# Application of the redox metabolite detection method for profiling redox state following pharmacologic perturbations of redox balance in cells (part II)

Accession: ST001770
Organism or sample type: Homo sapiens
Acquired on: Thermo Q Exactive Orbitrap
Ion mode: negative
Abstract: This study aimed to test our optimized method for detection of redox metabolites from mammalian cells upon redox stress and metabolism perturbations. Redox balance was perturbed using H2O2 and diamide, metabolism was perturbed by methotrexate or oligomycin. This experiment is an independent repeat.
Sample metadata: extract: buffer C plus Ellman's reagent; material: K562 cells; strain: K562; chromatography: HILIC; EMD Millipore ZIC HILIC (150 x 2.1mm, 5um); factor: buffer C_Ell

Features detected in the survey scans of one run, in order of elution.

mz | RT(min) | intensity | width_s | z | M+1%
384.912 | 11.78 | 8.8e4 | 10 | - | -
709.126 | 11.78 | 8.2e4 | 13 | - | -
279.036 | 11.78 | 6.6e4 | 12 | - | -
452.083 | 11.81 | 2.1e5 | 13 | 1 | 27
731.108 | 11.81 | 1.1e5 | 13 | - | -
617.155 | 11.81 | 9.4e4 | 12 | 1 | 27
225.538 | 11.81 | 7.4e4 | 10 | - | -
409.100 | 11.81 | 7.0e4 | 13 | - | -
377.014 | 11.83 | 5.1e5 | 14 | 1 | 12
633.130 | 11.83 | 2.0e5 | 11 | 1 | 29
305.069 | 11.85 | 6.5e5 | 14 | 2 | 25
588.077 | 11.85 | 5.3e5 | 13 | 1 | 20
179.020 | 11.85 | 2.5e5 | 17 | - | -
197.977 | 11.85 | 1.5e5 | 35 | - | -
347.003 | 11.85 | 1.1e5 | 6 | - | -
313.004 | 11.85 | 8.6e4 | 22 | - | -
275.089 | 11.85 | 8.1e4 | 12 | - | -
265.020 | 11.89 | 1.6e5 | 11 | - | -
186.965 | 11.89 | 1.4e5 | 13 | - | -
395.024 | 11.89 | 1.0e5 | 11 | - | -
293.534 | 11.89 | 9.9e4 | 11 | 2 | 22
100.988 | 11.89 | 7.7e4 | 20 | - | -
208.947 | 11.89 | 7.0e4 | 11 | - | -
602.921 | 11.92 | 3.6e5 | 8 | 1 | 5
273.002 | 11.92 | 1.5e5 | 10 | - | -
610.905 | 11.92 | 6.7e4 | 7 | - | -
264.943 | 11.96 | 5.3e5 | 10 | - | -
261.073 | 11.96 | 4.2e5 | 12 | 1 | 10
493.947 | 11.96 | 3.0e5 | 9 | 2 | 34
501.935 | 11.96 | 1.2e5 | 8 | - | -
618.888 | 11.96 | 1.0e5 | 9 | - | -
561.913 | 11.96 | 9.6e4 | 7 | - | -
176.927 | 11.96 | 9.2e4 | 13 | - | -
496.989 | 11.96 | 8.8e4 | 13 | - | -
300.951 | 11.96 | 8.6e4 | 9 | - | -
158.925 | 11.96 | 7.8e4 | 22 | - | -
169.098 | 11.96 | 7.0e4 | 98 | - | -
542.929 | 11.96 | 6.8e4 | 9 | - | -
550.922 | 11.96 | 6.7e4 | 7 | - | -
512.924 | 11.96 | 6.5e4 | 8 | - | -
275.018 | 11.98 | 7.7e5 | 14 | 1 | 7
282.953 | 11.98 | 5.0e5 | 8 | 1 | 4
372.985 | 11.98 | 3.8e5 | 15 | 1 | 8
520.908 | 11.98 | 3.2e5 | 12 | 1 | 14
247.057 | 11.98 | 2.2e5 | 12 | 1 | 8
370.970 | 11.98 | 1.1e5 | 7 | - | -
526.912 | 11.98 | 8.8e4 | 14 | 1 | 37
251.962 | 12.00 | 1.1e6 | 16 | 2 | 21
91.022 | 12.00 | 7.6e5 | 13 | - | -
78.959 | 12.00 | 6.7e5 | 20 | - | -
323.029 | 12.00 | 3.2e5 | 15 | - | -
306.998 | 12.00 | 3.0e5 | 8 | - | -
80.965 | 12.00 | 2.4e5 | 48 | - | -
304.982 | 12.00 | 2.3e5 | 8 | - | -
118.942 | 12.00 | 1.8e5 | 7 | - | -
252.960 | 12.00 | 1.6e5 | 13 | 2 | 16
111.020 | 12.00 | 1.4e5 | 31 | - | -
482.925 | 12.00 | 1.1e5 | 10 | - | -
988.915 | 12.00 | 1.1e5 | 15 | - | -
624.894 | 12.00 | 1.1e5 | 12 | 1 | 32
229.047 | 12.00 | 9.7e4 | 8 | - | -
359.990 | 12.00 | 9.3e4 | 13 | - | -
522.941 | 12.00 | 7.7e4 | 15 | - | -
302.967 | 12.00 | 6.9e4 | 7 | - | -
272.992 | 12.02 | 4.5e5 | 9 | 1 | 8
392.904 | 12.02 | 1.3e5 | 20 | 1 | 27
442.018 | 12.03 | 4.4e5 | 16 | 1 | 12
194.936 | 12.03 | 3.1e5 | 15 | - | -
268.997 | 12.03 | 2.5e5 | 12 | 1 | 12
492.933 | 12.03 | 1.7e5 | 23 | - | -
204.999 | 12.03 | 1.3e5 | 13 | - | -
403.999 | 12.03 | 1.3e5 | 17 | 1 | 36
338.005 | 12.03 | 9.4e4 | 22 | - | -
241.012 | 12.03 | 6.9e4 | 9 | - | -
602.912 | 12.05 | 5.3e5 | 11 | 1 | 8
618.878 | 12.05 | 1.6e5 | 10 | 1 | 9
290.968 | 12.07 | 3.3e5 | 12 | - | -
966.936 | 12.07 | 1.6e5 | 13 | - | -
722.865 | 12.07 | 1.1e5 | 11 | - | -
177.092 | 12.07 | 8.8e4 | 105 | - | -
232.884 | 12.07 | 7.6e4 | 14 | - | -
603.957 | 12.07 | 6.6e4 | 11 | - | -
603.903 | 12.09 | 6.2e4 | 20 | - | -
138.971 | 12.11 | 6.6e5 | 11 | - | -
336.859 | 12.11 | 4.7e5 | 12 | - | -
97.959 | 12.11 | 3.0e5 | 13 | - | -
330.842 | 12.11 | 2.6e5 | 10 | - | -
194.918 | 12.11 | 2.1e5 | 13 | - | -
218.905 | 12.11 | 2.1e5 | 13 | - | -
174.938 | 12.11 | 1.7e5 | 20 | - | -
700.882 | 12.11 | 1.6e5 | 20 | - | -
415.956 | 12.11 | 1.3e5 | 17 | - | -
388.936 | 12.11 | 1.3e5 | 11 | - | -
580.930 | 12.11 | 1.1e5 | 12 | 1 | 8
716.848 | 12.11 | 1.0e5 | 9 | - | -
539.985 | 12.11 | 9.3e4 | 11 | - | -
604.895 | 12.11 | 7.5e4 | 9 | - | -
450.791 | 12.11 | 7.4e4 | 10 | - | -
338.855 | 12.11 | 7.0e4 | 9 | - | -
308.048 | 12.11 | 6.5e4 | 21 | - | -
822.962 | 12.11 | 6.4e4 | 11 | - | -
844.943 | 12.11 | 6.2e4 | 20 | - | -
118.942 | 12.14 | 5.4e5 | 15 | - | -
195.927 | 12.14 | 5.1e5 | 13 | - | -
176.917 | 12.14 | 4.9e5 | 13 | - | -
314.877 | 12.14 | 1.8e5 | 9 | - | -
152.918 | 12.14 | 1.6e5 | 17 | - | -
168.082 | 12.14 | 1.4e5 | 105 | - | -
314.865 | 12.14 | 1.1e5 | 10 | - | -
456.808 | 12.14 | 1.1e5 | 10 | - | -
79.957 | 12.14 | 9.9e4 | 11 | - | -
232.875 | 12.14 | 7.5e4 | 10 | - | -
158.127 | 12.14 | 7.5e4 | 74 | - | -
198.928 | 12.14 | 6.1e4 | 9 | - | -
128.035 | 12.18 | 9.4e5 | 15 | - | -
85.030 | 12.18 | 4.9e5 | 15 | - | -
556.908 | 12.18 | 3.1e5 | 11 | 1 | 7
676.859 | 12.18 | 1.2e5 | 9 | 1 | 18
143.071 | 12.18 | 8.1e4 | 35 | - | -
436.957 | 12.20 | 8.7e5 | 13 | 1 | 8
168.991 | 12.21 | 4.3e5 | 22 | - | -
699.897 | 12.21 | 7.7e4 | 8 | - | -
142.015 | 12.21 | 7.3e4 | 15 | - | -
391.033 | 12.21 | 6.5e4 | 9 | - | -
458.938 | 12.23 | 3.4e5 | 14 | - | -
579.946 | 12.23 | 1.5e5 | 12 | 1 | 8
288.987 | 12.25 | 7.5e5 | 11 | 1 | 7
259.023 | 12.25 | 2.3e5 | 23 | 1 | 8
212.989 | 12.25 | 1.9e5 | 17 | - | -
310.969 | 12.25 | 1.2e5 | 14 | - | -
186.005 | 12.25 | 1.2e5 | 17 | - | -
154.015 | 12.29 | 3.9e5 | 15 | - | -
216.015 | 12.29 | 1.5e5 | 17 | - | -
125.024 | 12.29 | 1.4e5 | 26 | - | -
124.017 | 12.29 | 1.2e5 | 13 | - | -
231.000 | 12.29 | 7.1e4 | 17 | - | -
463.005 | 12.29 | 7.1e4 | 8 | - | -
123.009 | 12.29 | 6.5e4 | 15 | - | -
678.989 | 12.31 | 1.1e5 | 15 | 1 | 14
251.470 | 12.32 | 6.0e5 | 22 | 2 | 21
360.971 | 12.32 | 5.0e5 | 40 | - | -
503.945 | 12.32 | 3.7e5 | 15 | 1 | 38
402.012 | 12.32 | 3.7e5 | 17 | 1 | 12
406.993 | 12.32 | 9.8e4 | 12 | - | -
137.025 | 12.32 | 9.2e4 | 13 | - | -
537.935 | 12.32 | 9.1e4 | 15 | - | -
205.036 | 12.32 | 8.5e4 | 13 | - | -
700.971 | 12.32 | 8.5e4 | 20 | - | -
301.532 | 12.32 | 8.4e4 | 10 | - | -
365.037 | 12.32 | 7.9e4 | 9 | - | -
821.978 | 12.32 | 7.8e4 | 15 | - | -
213.002 | 12.32 | 7.1e4 | 22 | - | -
521.958 | 12.32 | 6.7e4 | 12 | 1 | 7
252.469 | 12.32 | 6.3e4 | 19 | - | -
94.981 | 12.36 | 9.7e5 | 41 | - | -
604.071 | 12.36 | 5.8e5 | 14 | 1 | 19
207.015 | 12.36 | 1.2e5 | 17 | - | -
601.936 | 12.36 | 8.5e4 | 14 | - | -
275.024 | 12.36 | 6.4e4 | 10 | - | -
425.004 | 12.36 | 6.2e4 | 9 | - | -
191.011 | 12.40 | 2.0e5 | 15 | - | -
163.025 | 12.40 | 1.1e5 | 17 | - | -
288.918 | 12.40 | 1.0e5 | 23 | - | -
294.994 | 12.40 | 7.7e4 | 26 | - | -
369.000 | 12.43 | 5.5e5 | 25 | 1 | 10
166.054 | 12.43 | 3.2e5 | 167 | - | -
503.961 | 12.43 | 1.3e5 | 16 | - | -
176.936 | 12.43 | 1.2e5 | 20 | - | -
110.025 | 12.43 | 6.7e4 | 89 | - | -
304.079 | 12.47 | 2.4e5 | 10 | 1 | 12
74.991 | 12.47 | 9.0e4 | 100 | - | -
205.160 | 12.47 | 8.5e4 | 100 | - | -
145.051 | 12.47 | 6.6e4 | 100 | - | -
128.035 | 12.50 | 9.9e5 | 37 | - | -
131.083 | 12.50 | 3.3e5 | 15 | - | -
251.042 | 12.50 | 8.9e4 | 8 | - | -
197.912 | 12.50 | 7.3e4 | 13 | - | -
402.047 | 12.50 | 6.3e4 | 12 | - | -
91.022 | 12.54 | 8.8e5 | 48 | - | -
121.030 | 12.54 | 8.8e5 | 57 | - | -
244.998 | 12.54 | 1.7e5 | 14 | - | -
112.988 | 12.54 | 1.3e5 | 15 | - | -
113.024 | 12.54 | 1.2e5 | 30 | - | -
154.062 | 12.54 | 9.8e4 | 15 | - | -
151.040 | 12.54 | 9.6e4 | 74 | - | -
135.045 | 12.54 | 8.2e4 | 109 | - | -
122.968 | 12.54 | 7.5e4 | 17 | - | -
239.140 | 12.54 | 6.6e4 | 26 | - | -
286.920 | 12.58 | 1.9e5 | 56 | 1 | 17
194.947 | 12.58 | 1.4e5 | 22 | - | -
224.916 | 12.58 | 8.2e4 | 6 | - | -
390.982 | 12.58 | 6.8e4 | 14 | - | -
314.906 | 12.58 | 6.6e4 | 12 | - | -
458.949 | 12.61 | 1.7e5 | 23 | - | -
239.060 | 12.61 | 1.1e5 | 7 | - | -
310.979 | 12.61 | 8.5e4 | 23 | - | -
521.957 | 12.61 | 7.5e4 | 7 | - | -
224.084 | 12.61 | 6.9e4 | 7 | - | -
235.943 | 12.61 | 6.7e4 | 7 | - | -
422.088 | 12.63 | 4.6e5 | 11 | - | -
317.937 | 12.65 | 1.3e5 | 7 | - | -
411.996 | 12.65 | 9.2e4 | 15 | - | -
253.218 | 12.65 | 7.7e4 | 7 | - | -
640.943 | 12.65 | 7.0e4 | 4 | - | -
219.969 | 12.69 | 1.0e6 | 24 | - | -
197.970 | 12.69 | 7.9e5 | 15 | - | -
259.961 | 12.69 | 2.6e5 | 21 | - | -
226.018 | 12.69 | 1.4e5 | 7 | - | -
581.948 | 12.69 | 1.3e5 | 7 | - | -
423.092 | 12.69 | 1.1e5 | 7 | - | -
308.057 | 12.69 | 1.0e5 | 7 | - | -
198.018 | 12.72 | 7.0e5 | 9 | - | -
197.956 | 12.72 | 5.4e5 | 11 | - | -
198.004 | 12.72 | 4.7e5 | 20 | - | -
198.007 | 12.72 | 3.8e5 | 11 | - | -
168.984 | 12.72 | 3.5e5 | 17 | - | -
167.989 | 12.72 | 3.3e5 | 17 | - | -
253.944 | 12.72 | 2.0e5 | 21 | - | -
282.253 | 12.72 | 1.3e5 | 9 | - | -
264.161 | 12.72 | 1.3e5 | 45 | - | -
528.963 | 12.72 | 1.1e5 | 7 | - | -
107.991 | 12.76 | 1.1e6 | 17 | - | -
135.986 | 12.76 | 6.9e5 | 17 | - | -
317.946 | 12.76 | 6.8e5 | 20 | - | -
109.007 | 12.76 | 3.4e5 | 15 | - | -
80.965 | 12.76 | 3.0e5 | 155 | - | -
117.019 | 12.76 | 2.6e5 | 159 | - | -
87.045 | 12.76 | 1.9e5 | 87 | - | -
399.011 | 12.76 | 1.5e5 | 14 | - | -
480.930 | 12.76 | 1.5e5 | 6 | - | -
298.047 | 12.76 | 1.2e5 | 6 | - | -
293.937 | 12.76 | 1.1e5 | 11 | - | -
633.924 | 12.78 | 6.5e4 | 17 | 1 | 17
213.982 | 12.79 | 1.1e6 | 20 | - | -
198.060 | 12.79 | 5.6e5 | 11 | - | -
98.490 | 12.79 | 5.4e5 | 15 | - | -
125.995 | 12.79 | 5.0e5 | 15 | - | -
538.922 | 12.79 | 2.4e5 | 10 | 1 | 5
123.986 | 12.79 | 1.9e5 | 15 | - | -
297.047 | 12.79 | 1.8e5 | 9 | - | -
154.015 | 12.79 | 1.5e5 | 118 | - | -
532.905 | 12.79 | 1.5e5 | 7 | 1 | 5
226.018 | 12.79 | 1.4e5 | 7 | - | -
437.906 | 12.79 | 1.3e5 | 15 | - | -
223.028 | 12.79 | 1.2e5 | 7 | - | -
306.986 | 12.79 | 1.2e5 | 7 | - | -
336.888 | 12.79 | 1.2e5 | 9 | - | -
506.993 | 12.79 | 8.8e4 | 7 | - | -
169.992 | 12.83 | 7.4e5 | 33 | - | -
147.030 | 12.83 | 6.4e5 | 17 | - | -
136.994 | 12.83 | 5.9e5 | 20 | - | -
138.986 | 12.83 | 3.4e5 | 15 | - | -
639.941 | 12.83 | 2.0e5 | 12 | - | -
415.923 | 12.83 | 2.0e5 | 7 | - | -
101.061 | 12.83 | 1.9e5 | 358 | - | -
440.945 | 12.83 | 1.6e5 | 20 | - | -
235.171 | 12.83 | 1.6e5 | 7 | - | -
434.928 | 12.83 | 1.5e5 | 9 | - | -
263.475 | 12.83 | 1.4e5 | 7 | - | -
257.966 | 12.83 | 1.3e5 | 9 | - | -
658.883 | 12.83 | 1.1e5 | 7 | - | -
281.052 | 12.83 | 1.1e5 | 7 | - | -
355.893 | 12.83 | 9.5e4 | 7 | - | -
339.928 | 12.87 | 1.3e5 | 17 | - | -
251.962 | 12.87 | 1.3e5 | 7 | - | -
297.912 | 12.87 | 1.2e5 | 9 | - | -
527.958 | 12.87 | 1.1e5 | 7 | - | -
402.012 | 12.87 | 1.1e5 | 7 | - | -
249.170 | 12.87 | 9.4e4 | 7 | - | -
237.967 | 12.87 | 8.7e4 | 7 | - | -
253.145 | 12.87 | 7.0e4 | 7 | - | -
337.042 | 12.90 | 1.8e5 | 14 | - | -
461.904 | 12.90 | 1.0e5 | 13 | - | -
338.045 | 12.90 | 7.1e4 | 7 | - | -
220.972 | 12.90 | 7.0e4 | 7 | - | -
198.063 | 12.94 | 2.0e5 | 11 | - | -
698.991 | 12.94 | 1.3e5 | 14 | - | -
250.145 | 12.94 | 8.3e4 | 16 | - | -
259.022 | 12.94 | 7.3e4 | 5 | - | -
209.031 | 12.97 | 2.7e5 | 61 | - | -
85.030 | 12.97 | 1.4e5 | 109 | - | -
168.991 | 12.97 | 1.1e5 | 11 | - | -
212.003 | 12.97 | 1.0e5 | 37 | - | -
113.024 | 12.97 | 1.0e5 | 115 | - | -
177.092 | 12.97 | 9.7e4 | 210 | - | -
184.986 | 12.97 | 7.7e4 | 20 | - | -
251.962 | 12.97 | 7.7e4 | 7 | - | -
288.918 | 12.99 | 1.0e5 | 22 | - | -
601.011 | 13.01 | 3.3e5 | 14 | 1 | 18
286.920 | 13.01 | 2.0e5 | 35 | - | -
172.025 | 13.01 | 1.3e5 | 17 | - | -
271.974 | 13.01 | 1.1e5 | 5 | - | -
622.994 | 13.01 | 1.0e5 | 13 | 1 | 30
182.010 | 13.01 | 1.0e5 | 144 | - | -
118.005 | 13.01 | 7.7e4 | 65 | - | -
362.052 | 13.01 | 7.5e4 | 12 | - | -
289.010 | 13.01 | 6.4e4 | 9 | - | -
94.981 | 13.05 | 1.0e6 | 39 | - | -
116.983 | 13.05 | 5.6e5 | 15 | - | -
216.015 | 13.05 | 5.4e5 | 22 | - | -
125.024 | 13.05 | 1.5e5 | 28 | - | -
402.996 | 13.05 | 1.3e5 | 16 | 1 | 14
543.969 | 13.05 | 1.3e5 | 16 | - | -
545.951 | 13.05 | 1.1e5 | 23 | 1 | 17
641.944 | 13.05 | 9.2e4 | 18 | - | -
129.056 | 13.05 | 8.7e4 | 348 | - | -
581.914 | 13.05 | 7.8e4 | 16 | - | -
720.973 | 13.05 | 7.6e4 | 11 | - | -
205.160 | 13.05 | 7.6e4 | 313 | - | -
323.029 | 13.05 | 6.1e4 | 7 | - | -
442.018 | 13.07 | 2.1e5 | 23 | - | -
559.932 | 13.07 | 1.6e5 | 23 | 1 | 22
271.473 | 13.08 | 2.1e5 | 22 | - | -
193.024 | 13.08 | 1.2e5 | 33 | - | -
641.934 | 13.08 | 7.7e4 | 10 | - | -
663.925 | 13.08 | 6.1e4 | 13 | - | -
543.951 | 13.10 | 5.6e5 | 24 | 1 | 27
361.042 | 13.12 | 5.1e5 | 13 | - | -
386.034 | 13.12 | 1.5e5 | 13 | 1 | 10
152.927 | 13.12 | 9.1e4 | 61 | - | -
223.029 | 13.12 | 7.4e4 | 121 | - | -
565.935 | 13.16 | 7.9e4 | 22 | - | -
78.959 | 13.19 | 2.6e5 | 52 | - | -
240.054 | 13.19 | 1.3e5 | 12 | - | -
297.883 | 13.19 | 8.5e4 | 20 | - | -
362.044 | 13.19 | 6.6e4 | 8 | - | -
149.028 | 13.19 | 6.3e4 | 13 | - | -
121.030 | 13.23 | 1.0e6 | 15 | - | -
194.947 | 13.23 | 1.3e5 | 48 | - | -
222.915 | 13.23 | 8.0e4 | 23 | - | -
367.053 | 13.23 | 7.1e4 | 20 | - | -
174.947 | 13.23 | 6.6e4 | 59 | - | -
485.200 | 13.23 | 6.1e4 | 18 | 1 | 33
260.892 | 13.23 | 6.0e4 | 25 | - | -
349.042 | 13.25 | 1.0e5 | 18 | 1 | 15
156.943 | 13.27 | 1.5e5 | 59 | - | -
224.916 | 13.27 | 1.2e5 | 25 | - | -
323.147 | 13.27 | 7.4e4 | 20 | - | -
158.944 | 13.30 | 1.3e5 | 37 | - | -
220.900 | 13.30 | 7.0e4 | 22 | - | -
91.022 | 13.34 | 7.8e5 | 17 | - | -
189.004 | 13.34 | 6.5e5 | 13 | 1 | 6
153.067 | 13.34 | 2.2e5 | 28 | - | -
295.886 | 13.34 | 1.1e5 | 21 | - | -
192.920 | 13.34 | 8.9e4 | 28 | - | -
118.952 | 13.38 | 1.2e5 | 63 | - | -
122.968 | 13.41 | 1.5e5 | 57 | - | -
112.988 | 13.45 | 1.0e5 | 20 | - | -
216.929 | 13.48 | 1.9e5 | 65 | - | -
285.038 | 13.48 | 7.0e4 | 24 | - | -
385.017 | 13.50 | 9.2e4 | 15 | - | -
265.057 | 13.52 | 3.8e5 | 17 | 1 | 8
198.004 | 13.52 | 3.0e5 | 57 | - | -
313.186 | 13.52 | 2.4e5 | 15 | 1 | 15
187.966 | 13.52 | 1.6e5 | 15 | - | -
185.091 | 13.52 | 1.4e5 | 22 | - | -
287.039 | 13.52 | 1.2e5 | 18 | - | -
223.088 | 13.52 | 1.2e5 | 24 | - | -
291.055 | 13.52 | 7.7e4 | 12 | - | -
203.089 | 13.52 | 7.0e4 | 22 | - | -
327.032 | 13.52 | 6.3e4 | 25 | - | -
281.022 | 13.54 | 6.6e4 | 24 | - | -
347.026 | 13.56 | 4.0e5 | 21 | 1 | 15
219.067 | 13.56 | 1.1e5 | 24 | - | -
153.113 | 13.56 | 7.2e4 | 17 | - | -
143.976 | 13.56 | 6.0e4 | 13 | - | -
110.025 | 13.59 | 1.4e5 | 11 | - | -
146.046 | 13.59 | 9.3e4 | 39 | - | -
74.991 | 13.59 | 8.8e4 | 348 | - | -
337.042 | 13.59 | 6.7e4 | 14 | - | -
342.045 | 13.63 | 9.2e5 | 12 | 1 | 12
216.052 | 13.63 | 2.5e5 | 13 | - | -
364.027 | 13.63 | 2.2e5 | 13 | 1 | 15
159.528 | 13.63 | 2.1e5 | 13 | - | -
386.009 | 13.63 | 7.7e4 | 13 | - | -
483.986 | 13.63 | 7.4e4 | 14 | - | -
240.052 | 13.65 | 5.7e5 | 11 | 1 | 11
440.022 | 13.65 | 2.4e5 | 13 | 1 | 14
229.959 | 13.65 | 2.0e5 | 24 | 1 | 10
91.022 | 13.67 | 7.1e5 | 7 | 1 | 4
462.005 | 13.67 | 1.6e5 | 14 | 1 | 14
133.014 | 13.67 | 1.4e5 | 107 | - | -
663.117 | 13.67 | 1.0e5 | 10 | 1 | 26
166.023 | 13.70 | 2.2e5 | 133 | - | -
127.004 | 13.70 | 1.5e5 | 57 | - | -
112.988 | 13.70 | 9.2e4 | 9 | - | -
358.010 | 13.70 | 8.0e4 | 13 | - | -
188.940 | 13.78 | 1.2e5 | 52 | - | -
224.916 | 13.85 | 9.6e4 | 12 | - | -
121.030 | 13.88 | 9.7e5 | 13 | - | -
264.952 | 13.88 | 1.4e5 | 71 | - | -
142.999 | 13.88 | 8.0e4 | 20 | - | -
231.948 | 13.88 | 7.1e4 | 16 | - | -
391.041 | 13.88 | 6.9e4 | 10 | - | -
341.193 | 13.90 | 9.0e4 | 9 | - | -
301.051 | 13.90 | 8.3e4 | 11 | - | -
94.981 | 13.92 | 9.7e5 | 15 | - | -
235.079 | 13.92 | 2.1e5 | 11 | 1 | 2
315.046 | 13.92 | 1.1e5 | 11 | - | -
295.034 | 13.92 | 7.4e4 | 11 | - | -
